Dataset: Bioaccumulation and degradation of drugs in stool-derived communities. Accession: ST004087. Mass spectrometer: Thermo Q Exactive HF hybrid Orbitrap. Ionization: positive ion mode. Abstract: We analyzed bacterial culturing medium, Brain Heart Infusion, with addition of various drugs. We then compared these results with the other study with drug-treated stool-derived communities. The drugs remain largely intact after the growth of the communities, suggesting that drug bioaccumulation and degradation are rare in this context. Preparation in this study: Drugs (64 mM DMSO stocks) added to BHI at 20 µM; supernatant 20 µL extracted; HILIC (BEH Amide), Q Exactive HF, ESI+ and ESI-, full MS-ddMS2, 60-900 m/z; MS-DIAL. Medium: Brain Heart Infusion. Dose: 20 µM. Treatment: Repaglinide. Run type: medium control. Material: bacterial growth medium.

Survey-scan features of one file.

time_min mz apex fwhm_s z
2.24 713.067 2.5e6 3 1
2.24 711.070 2.4e6 3 -
2.24 709.073 1.3e6 2 -
2.24 717.061 1.2e6 3 -
2.24 334.140 5.2e5 2 -
2.24 338.050 4.7e5 2 -
2.24 226.118 4.7e5 2 -
2.24 63.790 4.2e5 2 -
2.24 444.057 3.8e5 2 -
2.25 719.058 5.8e5 2 -
2.25 162.076 5.1e5 2 -
2.25 446.054 4.3e5 2 -
2.26 202.082 2.3e6 2 -
2.26 160.108 2.3e6 2 -
2.26 336.192 1.2e6 6 -
2.26 375.191 1.1e6 2 -
2.26 185.056 1.0e6 2 -
2.26 332.127 4.6e5 2 -
2.26 132.066 2.5e6 2 -
2.26 231.116 2.5e6 12 -
2.26 273.192 2.1e6 2 -
2.26 247.108 1.8e6 2 -
2.26 146.081 1.2e6 2 -
2.26 159.124 1.1e6 2 -
2.26 253.029 9.4e5 2 -
2.26 371.192 6.6e5 2 -
2.26 194.129 5.8e5 2 -
2.26 321.156 4.9e5 2 -
2.26 375.203 4.3e5 2 -
2.26 496.276 4.1e5 3 -
2.26 380.218 3.4e5 4 -
2.26 167.118 3.4e5 2 -
2.27 141.102 4.5e6 2 -
2.27 227.139 4.3e6 2 -
2.27 216.098 3.1e6 4 -
2.27 260.143 2.8e6 2 1
2.27 490.276 1.8e6 3 -
2.27 210.101 1.7e6 2 -
2.27 287.171 1.6e6 2 -
2.27 84.912 1.5e6 2 -
